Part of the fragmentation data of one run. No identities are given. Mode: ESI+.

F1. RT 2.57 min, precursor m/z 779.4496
143.116 <230> / 143.154 <973> / 604.534 <56> / 637.318 <57> / 659.298 <430> / 719.232 <45> / 719.300 <651> / 719.341 <68> / 720.279 <61> / 737.312 <46> / 738.232 <161> / 738.259 <77> / 749.320 <139> / 779.448 <999>

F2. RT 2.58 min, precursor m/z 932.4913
581.240 <94> / 637.307 <999> / 654.334 <552> / 932.481 <166>

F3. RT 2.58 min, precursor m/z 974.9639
581.244 <144> / 637.307 <999> / 638.312 <143> / 639.311 <72> / 640.314 <38> / 654.333 <204> / 655.341 <34> / 659.289 <707> / 660.293 <59> / 966.454 <38> / 974.961 <690>

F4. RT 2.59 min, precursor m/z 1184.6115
397.202 <51> / 531.276 <999> / 548.303 <139> / 637.306 <45> / 1184.609 <479>

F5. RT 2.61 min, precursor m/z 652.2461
184.071 <40> / 579.243 <77> / 635.287 <999> / 637.309 <71> / 644.313 <30>

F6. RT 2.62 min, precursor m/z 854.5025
581.247 <125> / 637.307 <999> / 654.333 <581>

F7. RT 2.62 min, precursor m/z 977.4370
659.288 <978> / 660.292 <69> / 977.438 <999>

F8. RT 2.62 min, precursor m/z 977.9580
659.287 <999> / 659.788 <65> / 660.291 <487>

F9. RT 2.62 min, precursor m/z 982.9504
581.241 <139> / 637.305 <861> / 638.305 <67> / 654.334 <264> / 675.262 <999> / 676.280 <34> / 982.945 <497>

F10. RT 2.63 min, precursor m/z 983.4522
526.181 <37> / 581.245 <147> / 582.249 <38> / 637.309 <999> / 638.312 <458> / 654.322 <152> / 654.359 <60> / 655.332 <129> / 675.261 <990> / 676.266 <455> / 983.453 <838>

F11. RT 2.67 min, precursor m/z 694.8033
59.063 <200> / 525.182 <76> / 579.537 <567> / 581.244 <399> / 637.308 <999> / 654.335 <38> / 656.280 <324> / 686.292 <412> / 693.147 <40> / 694.805 <879>

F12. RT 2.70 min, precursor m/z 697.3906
525.181 <76> / 581.245 <310> / 637.307 <999>

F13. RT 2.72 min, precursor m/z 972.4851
581.243 <133> / 637.306 <999> / 638.308 <80> / 654.331 <295> / 972.481 <278>

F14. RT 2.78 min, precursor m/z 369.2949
88.111 <10> / 266.974 <9> / 267.169 <7> / 301.141 <9> / 309.211 <89> / 310.217 <9> / 324.326 <147> / 351.221 <6> / 351.333 <9> / 352.292 <6> / 369.298 <999>

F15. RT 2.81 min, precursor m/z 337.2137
59.062 <999> / 254.153 <32> / 279.093 <34> / 337.213 <784>

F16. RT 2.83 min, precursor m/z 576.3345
119.085 <257> / 133.063 <42> / 263.126 <56> / 280.159 <30> / 307.118 <41> / 397.207 <93> / 411.191 <55> / 531.272 <999> / 576.336 <641>

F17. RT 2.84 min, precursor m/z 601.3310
59.062 <9> / 71.061 <233> / 133.087 <13> / 245.080 <37> / 416.250 <24> / 416.276 <48> / 483.260 <39> / 533.263 <40> / 584.458 <57> / 592.936 <43> / 601.330 <999>

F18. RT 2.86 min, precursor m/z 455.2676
240.230 <42> / 321.210 <999> / 395.252 <199> / 413.270 <40> / 414.268 <64> / 437.359 <35> / 455.267 <720>

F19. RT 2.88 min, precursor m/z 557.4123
122.070 <145> / 159.080 <111> / 160.084 <51> / 175.015 <32> / 231.077 <32> / 358.071 <35> / 374.100 <58> / 436.327 <222> / 484.193 <87> / 540.260 <999> / 540.431 <43> / 548.907 <56>

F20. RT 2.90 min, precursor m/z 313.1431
65.042 <40> / 83.086 <38> / 91.054 <797> / 95.084 <48> / 149.022 <999> / 205.086 <408> / 239.076 <97> / 245.226 <66> / 263.234 <174> / 271.157 <35> / 271.948 <81> / 281.249 <139> / 296.209 <36> / 313.146 <699>

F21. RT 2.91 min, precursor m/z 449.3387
59.062 <430> / 348.223 <17> / 389.267 <32> / 449.337 <999>

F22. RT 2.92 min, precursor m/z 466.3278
89.060 <33> / 133.088 <17> / 239.147 <153> / 294.313 <196> / 312.325 <176> / 347.228 <45> / 406.180 <24> / 423.286 <20> / 425.304 <77> / 448.318 <100> / 448.365 <25> / 449.332 <51> / 449.384 <389> / 466.334 <999>

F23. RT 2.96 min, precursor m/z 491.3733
89.061 <63> / 133.085 <109> / 177.109 <41> / 321.214 <30> / 362.217 <37> / 370.733 <43> / 418.203 <68> / 435.169 <46> / 455.172 <35> / 474.310 <109> / 474.337 <60> / 482.864 <440> / 482.888 <24> / 491.371 <999>

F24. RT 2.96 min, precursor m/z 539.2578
107.053 <52> / 129.070 <25> / 131.085 <30> / 159.080 <221> / 175.015 <94> / 231.082 <75> / 253.116 <42> / 261.109 <60> / 373.111 <18> / 419.230 <26> / 461.255 <50> / 479.214 <27> / 483.200 <230> / 539.258 <999>

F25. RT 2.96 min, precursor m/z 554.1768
207.031 <77> / 223.064 <255> / 267.000 <165> / 281.054 <182> / 297.080 <54> / 341.025 <31> / 355.071 <667> / 371.103 <999> / 519.139 <46> / 537.151 <107> / 537.438 <145> / 554.176 <304>

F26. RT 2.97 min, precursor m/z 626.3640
88.112 <151> / 104.111 <9> / 119.087 <5> / 149.019 <11> / 184.071 <13> / 184.081 <19> / 224.106 <11> / 311.289 <33> / 566.211 <22> / 566.283 <17> / 609.362 <17> / 609.470 <6> / 624.359 <26> / 626.362 <999>

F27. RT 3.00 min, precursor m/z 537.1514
207.027 <66> / 223.068 <134> / 266.995 <260> / 269.126 <43> / 281.052 <262> / 297.080 <56> / 355.067 <607> / 355.084 <165> / 371.102 <999> / 403.204 <136> / 445.138 <180> / 477.244 <262> / 519.157 <45> / 537.158 <316>

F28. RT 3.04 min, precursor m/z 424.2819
96.998 <22> / 180.080 <17> / 222.092 <16> / 222.125 <23> / 237.150 <281> / 239.148 <13> / 266.152 <109> / 282.147 <25> / 315.270 <18> / 378.279 <45> / 407.326 <22> / 407.359 <37> / 422.259 <90> / 424.284 <999>

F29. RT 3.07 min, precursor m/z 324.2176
127.091 <24> / 149.023 <418> / 205.088 <247> / 223.098 <35> / 223.113 <79> / 223.139 <24> / 241.142 <25> / 271.163 <35> / 279.164 <533> / 282.176 <27> / 289.243 <72> / 307.248 <18> / 307.262 <18> / 324.220 <999>

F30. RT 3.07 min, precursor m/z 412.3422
59.063 <85> / 88.114 <75> / 145.099 <57> / 173.134 <63> / 285.255 <121> / 303.265 <304> / 324.322 <247> / 324.329 <86> / 395.309 <401> / 395.323 <95> / 395.345 <63> / 395.368 <126> / 395.406 <189> / 412.342 <999>

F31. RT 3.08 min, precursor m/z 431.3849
59.062 <27> / 95.085 <17> / 131.084 <39> / 153.138 <18> / 163.145 <31> / 173.131 <48> / 209.153 <47> / 211.175 <25> / 228.195 <93> / 244.191 <176> / 371.027 <22> / 371.235 <65> / 396.355 <17> / 431.380 <999>

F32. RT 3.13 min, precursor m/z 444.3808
59.062 <292> / 100.111 <11> / 185.118 <20> / 199.168 <13> / 309.210 <84> / 309.229 <24> / 310.213 <344> / 324.227 <16> / 384.252 <100> / 409.351 <17> / 427.332 <17> / 427.353 <25> / 427.376 <48> / 444.379 <999>

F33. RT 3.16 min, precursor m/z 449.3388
59.062 <352> / 104.992 <68> / 243.018 <60> / 315.230 <55> / 367.284 <999> / 389.260 <309> / 431.343 <30> / 449.339 <715>

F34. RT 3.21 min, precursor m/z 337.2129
59.062 <999> / 201.044 <32> / 250.226 <35> / 254.156 <64> / 279.095 <143>

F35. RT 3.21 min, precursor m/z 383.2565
301.139 <50> / 323.225 <999> / 365.309 <38> / 383.253 <950>

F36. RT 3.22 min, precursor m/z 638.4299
59.062 <118> / 337.013 <30> / 339.280 <10> / 526.179 <35> / 527.007 <13> / 582.226 <24> / 582.249 <66> / 582.296 <25> / 602.149 <13> / 603.535 <13> / 621.308 <48> / 621.331 <19> / 636.270 <14> / 638.428 <999>

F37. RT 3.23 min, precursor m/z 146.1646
58.067 <68> / 72.082 <910> / 75.094 <80> / 84.081 <220> / 112.113 <342> / 129.138 <275> / 146.165 <999>

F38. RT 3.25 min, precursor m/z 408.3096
81.019 <115> / 149.023 <160> / 164.105 <56> / 178.120 <68> / 206.153 <86> / 220.168 <97> / 221.176 <707> / 249.169 <50> / 250.178 <802> / 266.174 <259> / 294.170 <58> / 362.305 <240> / 391.285 <152> / 408.307 <999>

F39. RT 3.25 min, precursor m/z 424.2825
237.148 <115> / 323.226 <999> / 364.254 <62> / 383.249 <103> / 383.285 <62> / 424.285 <311>

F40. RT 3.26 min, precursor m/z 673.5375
329.243 <877> / 367.282 <195> / 389.261 <74> / 613.500 <203> / 673.532 <999>

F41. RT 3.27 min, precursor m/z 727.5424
309.209 <121> / 323.225 <144> / 383.244 <67> / 443.272 <186> / 607.498 <217> / 667.518 <999> / 727.541 <219>

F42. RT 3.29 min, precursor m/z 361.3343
84.080 <55> / 106.043 <61> / 121.107 <66> / 135.082 <301> / 149.098 <267> / 163.080 <216> / 164.081 <213> / 231.005 <60> / 240.985 <62> / 301.142 <999> / 325.288 <443> / 326.198 <72> / 343.299 <809> / 344.151 <92>

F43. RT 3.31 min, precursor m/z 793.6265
136.042 <41> / 221.178 <31> / 250.179 <32> / 408.293 <999>

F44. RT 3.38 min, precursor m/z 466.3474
59.063 <442> / 136.042 <31> / 406.230 <22> / 408.295 <547> / 431.093 <34> / 449.097 <17> / 449.388 <32> / 466.348 <999>

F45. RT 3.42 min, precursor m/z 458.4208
88.112 <713> / 165.093 <22> / 315.182 <52> / 366.410 <97> / 398.297 <25> / 423.301 <35> / 423.364 <232> / 441.314 <130> / 441.331 <35> / 441.355 <26> / 458.420 <999>

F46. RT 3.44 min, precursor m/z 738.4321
101.105 <12> / 102.128 <99> / 184.074 <97> / 678.211 <27> / 738.437 <999>

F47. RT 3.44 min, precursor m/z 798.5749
136.041 <42> / 149.022 <195> / 167.033 <62> / 261.155 <45> / 279.157 <102> / 391.285 <999> / 408.295 <670>

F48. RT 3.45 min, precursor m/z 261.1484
98.974 <999> / 99.976 <130> / 123.079 <168> / 140.009 <231> / 141.001 <215> / 142.032 <129> / 142.083 <233> / 158.996 <210> / 159.028 <260> / 160.003 <302> / 160.034 <302> / 201.024 <338> / 201.065 <215> / 226.146 <261>

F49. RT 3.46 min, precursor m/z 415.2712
89.114 <9> / 119.083 <69> / 135.076 <7> / 271.157 <10> / 295.195 <12> / 302.128 <6> / 302.148 <15> / 303.158 <6> / 354.880 <14> / 355.263 <21> / 363.320 <14> / 397.356 <7> / 398.298 <23> / 415.274 <999>

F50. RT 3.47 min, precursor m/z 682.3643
59.063 <31> / 119.085 <50> / 397.196 <30> / 531.280 <52> / 609.256 <48> / 609.299 <31> / 637.313 <93> / 637.347 <55> / 665.344 <335> / 665.464 <54> / 665.489 <26> / 673.483 <44> / 673.963 <26> / 682.368 <999>

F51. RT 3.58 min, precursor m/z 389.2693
69.071 <70> / 111.044 <35> / 111.115 <66> / 129.054 <108> / 130.058 <38> / 147.064 <42> / 149.022 <999> / 167.033 <139> / 241.179 <32> / 260.198 <34> / 277.143 <47> / 279.158 <39> / 372.322 <371> / 389.268 <578>

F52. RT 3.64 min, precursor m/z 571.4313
89.061 <29> / 133.085 <43> / 177.112 <33> / 221.138 <17> / 243.152 <12> / 341.340 <13> / 413.267 <41> / 428.260 <18> / 436.773 <14> / 547.323 <13> / 554.405 <13> / 562.918 <269> / 563.428 <11> / 571.430 <999>

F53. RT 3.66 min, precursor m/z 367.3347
88.113 <999> / 89.116 <335> / 131.081 <41> / 147.118 <31> / 149.025 <42> / 159.117 <39> / 280.099 <57> / 322.306 <85> / 337.358 <101>

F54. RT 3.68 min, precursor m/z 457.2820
59.064 <47> / 83.085 <30> / 155.024 <31> / 289.091 <95> / 323.225 <660> / 337.248 <31> / 345.146 <109> / 368.340 <48> / 397.287 <387> / 397.328 <33> / 401.222 <283> / 416.273 <40> / 439.265 <35> / 457.281 <999>

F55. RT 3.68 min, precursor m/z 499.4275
59.063 <123> / 59.069 <34> / 301.141 <13> / 373.949 <21> / 373.975 <7> / 373.989 <14> / 413.258 <38> / 458.293 <16> / 499.424 <999>

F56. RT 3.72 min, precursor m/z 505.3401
59.062 <143> / 89.060 <80> / 133.085 <145> / 177.113 <121> / 199.126 <46> / 221.142 <41> / 309.193 <38> / 341.333 <40> / 362.225 <157> / 370.737 <55> / 488.369 <82> / 496.877 <903> / 503.315 <42> / 505.344 <999>

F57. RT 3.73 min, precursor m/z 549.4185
89.061 <26> / 133.084 <71> / 177.108 <28> / 204.980 <21> / 221.142 <25> / 317.107 <139> / 377.136 <31> / 386.306 <19> / 406.249 <23> / 489.254 <307> / 490.237 <38> / 532.280 <69> / 540.900 <340> / 549.419 <999>

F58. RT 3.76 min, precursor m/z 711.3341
59.062 <66> / 163.111 <29> / 219.175 <69> / 313.271 <17> / 321.250 <42> / 458.257 <30> / 476.277 <134> / 538.330 <23> / 582.317 <19> / 638.368 <28> / 638.394 <32> / 651.207 <38> / 694.427 <37> / 711.336 <999>

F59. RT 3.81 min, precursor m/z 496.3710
283.173 <20> / 322.343 <37> / 323.354 <16> / 324.354 <76> / 340.352 <24> / 342.360 <26> / 414.268 <228> / 436.300 <17> / 453.321 <41> / 453.347 <53> / 478.345 <23> / 478.369 <69> / 479.390 <48> / 496.369 <999>

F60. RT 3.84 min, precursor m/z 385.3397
59.063 <33> / 133.100 <32> / 145.102 <43> / 147.121 <51> / 159.115 <44> / 161.132 <32> / 213.167 <51> / 215.173 <32> / 255.220 <36> / 293.283 <72> / 303.157 <32> / 367.338 <689> / 367.378 <30> / 385.345 <999>

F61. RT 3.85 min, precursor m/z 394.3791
59.063 <947> / 149.022 <434> / 150.026 <513> / 151.028 <626> / 152.029 <170> / 152.037 <62> / 168.041 <97> / 169.040 <90> / 280.157 <70> / 281.171 <145> / 282.171 <87> / 377.290 <44> / 377.329 <115> / 394.378 <999>

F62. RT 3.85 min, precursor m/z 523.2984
117.069 <966> / 132.135 <166> / 133.142 <156> / 221.136 <387> / 311.295 <153> / 311.312 <102> / 312.301 <999> / 325.207 <137> / 401.227 <253> / 413.244 <110> / 462.892 <93> / 463.311 <93> / 506.411 <163> / 506.435 <146>

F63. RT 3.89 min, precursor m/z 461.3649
71.062 <127> / 89.061 <48> / 133.083 <77> / 177.116 <36> / 318.197 <70> / 326.705 <32> / 327.221 <35> / 385.376 <33> / 388.265 <39> / 401.343 <34> / 426.377 <59> / 444.332 <162> / 452.852 <451> / 461.360 <999>

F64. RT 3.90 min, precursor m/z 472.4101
59.062 <135> / 102.126 <83> / 313.272 <27> / 315.188 <29> / 409.381 <22> / 412.288 <28> / 413.267 <423> / 414.273 <342> / 423.276 <28> / 437.375 <82> / 454.355 <35> / 455.342 <82> / 455.389 <23> / 472.410 <999>

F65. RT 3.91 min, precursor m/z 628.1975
207.031 <61> / 223.063 <244> / 241.073 <36> / 266.999 <164> / 281.050 <185> / 297.081 <80> / 341.018 <169> / 355.070 <828> / 371.101 <999> / 429.088 <158> / 445.120 <298> / 593.159 <81> / 611.168 <64> / 628.196 <751>

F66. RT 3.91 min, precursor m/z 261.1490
54.985 <40> / 59.070 <167> / 88.109 <356> / 98.975 <955> / 99.975 <542> / 139.998 <96> / 140.992 <64> / 141.038 <129> / 158.990 <649> / 159.001 <137> / 159.995 <343> / 160.032 <514> / 201.007 <154> / 201.061 <999>

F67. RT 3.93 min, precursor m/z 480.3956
88.113 <775> / 89.116 <345> / 90.116 <86> / 149.026 <49> / 167.989 <83> / 167.998 <65> / 273.257 <36> / 371.351 <91> / 439.309 <76> / 462.240 <31> / 462.248 <63> / 463.385 <93> / 463.408 <71> / 480.394 <999>

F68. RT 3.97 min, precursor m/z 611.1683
171.082 <297> / 221.093 <281> / 221.122 <112> / 221.127 <394> / 307.112 <265> / 333.188 <138> / 355.073 <736> / 356.072 <357> / 371.100 <583> / 371.119 <146> / 413.275 <999> / 475.306 <247> / 531.178 <261> / 611.164 <561>

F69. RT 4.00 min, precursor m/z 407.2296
71.093 <36> / 87.055 <39> / 106.962 <65> / 129.106 <96> / 136.971 <815> / 149.022 <142> / 164.968 <577> / 182.980 <999> / 295.087 <72> / 295.102 <484> / 310.237 <37> / 391.286 <83> / 391.299 <125> / 407.224 <608>

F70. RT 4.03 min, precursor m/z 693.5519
184.074 <280> / 301.138 <113> / 302.143 <160> / 303.146 <98> / 413.263 <195> / 414.268 <484> / 415.270 <427> / 415.303 <27> / 439.320 <22> / 594.276 <19> / 675.528 <48> / 675.568 <82> / 693.551 <999>

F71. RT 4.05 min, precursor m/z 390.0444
121.025 <57> / 149.022 <999> / 167.033 <464> / 261.149 <168> / 279.161 <914> / 355.196 <49> / 355.249 <74>

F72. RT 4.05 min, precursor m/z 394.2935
57.072 <37> / 71.087 <48> / 149.023 <651> / 150.027 <859> / 151.028 <999> / 152.030 <393> / 167.032 <56> / 168.036 <108> / 169.038 <160> / 170.042 <75> / 263.155 <39> / 281.166 <107> / 282.168 <100> / 394.293 <972>

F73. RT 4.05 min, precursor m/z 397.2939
155.031 <157> / 173.041 <180> / 285.168 <144> / 339.205 <6> / 379.359 <18> / 397.295 <999>

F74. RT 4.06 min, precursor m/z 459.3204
69.047 <999> / 149.017 <63> / 391.282 <110> / 391.305 <41> / 399.300 <42> / 424.307 <43> / 424.360 <86> / 442.320 <95> / 442.343 <131> / 459.326 <754>

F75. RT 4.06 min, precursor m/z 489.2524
99.091 <60> / 160.992 <90> / 169.088 <64> / 204.981 <212> / 264.998 <21> / 273.118 <100> / 317.105 <639> / 377.125 <159> / 448.233 <30> / 472.336 <41> / 489.251 <999>

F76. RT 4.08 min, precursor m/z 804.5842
413.267 <990> / 414.272 <999>

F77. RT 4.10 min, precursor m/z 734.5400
184.073 <135> / 327.078 <18> / 344.102 <6> / 344.267 <9> / 391.285 <14> / 494.329 <8> / 716.523 <146> / 734.537 <999>

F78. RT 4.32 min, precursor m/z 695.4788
163.110 <16> / 219.174 <484> / 580.540 <116> / 622.405 <15> / 678.457 <18> / 695.474 <999>

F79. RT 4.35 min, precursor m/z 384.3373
59.063 <60> / 81.068 <22> / 83.087 <14> / 88.118 <28> / 104.993 <15> / 175.140 <20> / 301.140 <43> / 302.142 <325> / 366.371 <374> / 367.348 <29> / 367.367 <119> / 369.318 <33> / 384.335 <999>

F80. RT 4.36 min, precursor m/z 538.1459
191.002 <53> / 207.032 <411> / 223.065 <999> / 281.052 <855> / 297.078 <115> / 299.062 <152> / 397.380 <35> / 400.981 <31> / 503.105 <97> / 521.115 <533> / 538.146 <410>

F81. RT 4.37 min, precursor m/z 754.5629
184.073 <121> / 359.253 <10> / 595.463 <6> / 613.462 <13> / 613.484 <8> / 613.500 <13> / 672.455 <28> / 736.487 <6> / 736.525 <6> / 754.559 <999>

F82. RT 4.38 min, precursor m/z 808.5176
309.243 <999> / 385.275 <920> / 773.468 <73> / 791.487 <494> / 808.527 <964>

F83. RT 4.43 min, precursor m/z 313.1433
91.055 <691> / 149.023 <999> / 205.085 <247> / 205.096 <46> / 212.112 <54> / 239.067 <33> / 254.155 <34> / 313.145 <491>

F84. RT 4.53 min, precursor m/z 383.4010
301.139 <999> / 323.225 <30> / 338.326 <31> / 365.306 <86> / 383.400 <776>

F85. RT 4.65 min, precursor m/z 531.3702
59.062 <82> / 88.112 <49> / 119.083 <24> / 531.375 <999>

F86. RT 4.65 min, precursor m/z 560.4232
88.111 <202> / 170.121 <19> / 397.305 <15> / 502.369 <50> / 525.419 <68> / 525.886 <17> / 543.371 <87> / 543.390 <35> / 560.424 <999>

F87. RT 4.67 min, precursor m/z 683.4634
500.441 <178> / 510.188 <78> / 511.190 <151> / 566.252 <51> / 567.255 <129> / 621.312 <36> / 622.316 <152> / 623.315 <999> / 624.438 <269>

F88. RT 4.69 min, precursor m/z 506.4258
88.112 <205> / 124.996 <27> / 377.186 <122> / 433.154 <33> / 433.243 <132> / 489.313 <404> / 489.409 <70> / 506.432 <999>

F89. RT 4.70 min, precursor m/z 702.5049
184.072 <209> / 223.062 <45> / 267.000 <34> / 281.049 <45> / 297.083 <23> / 341.020 <76> / 355.068 <150> / 371.099 <166> / 429.088 <112> / 445.119 <107> / 643.300 <65> / 644.293 <126> / 667.172 <35> / 702.507 <999>

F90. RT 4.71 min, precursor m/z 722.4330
101.108 <23> / 102.128 <271> / 184.072 <23> / 509.187 <39> / 565.252 <39> / 621.312 <604> / 722.428 <999>

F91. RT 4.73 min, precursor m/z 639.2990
223.052 <46> / 272.210 <45> / 279.115 <55> / 280.119 <44> / 335.178 <63> / 336.182 <78> / 453.125 <61> / 454.128 <89> / 509.187 <157> / 510.190 <240> / 565.251 <85> / 566.253 <316> / 621.313 <80> / 622.316 <999>

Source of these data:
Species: Homo sapiens
Run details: material: cultured hepatoma cells; method: positive mode QTOF lipidomics; time: 24 h; treatment: oleic acid 200 uM; strain: HuH-7 Lok; medium: delipidated serum DMEM; genotype: PPP1R3B overexpression
Dataset: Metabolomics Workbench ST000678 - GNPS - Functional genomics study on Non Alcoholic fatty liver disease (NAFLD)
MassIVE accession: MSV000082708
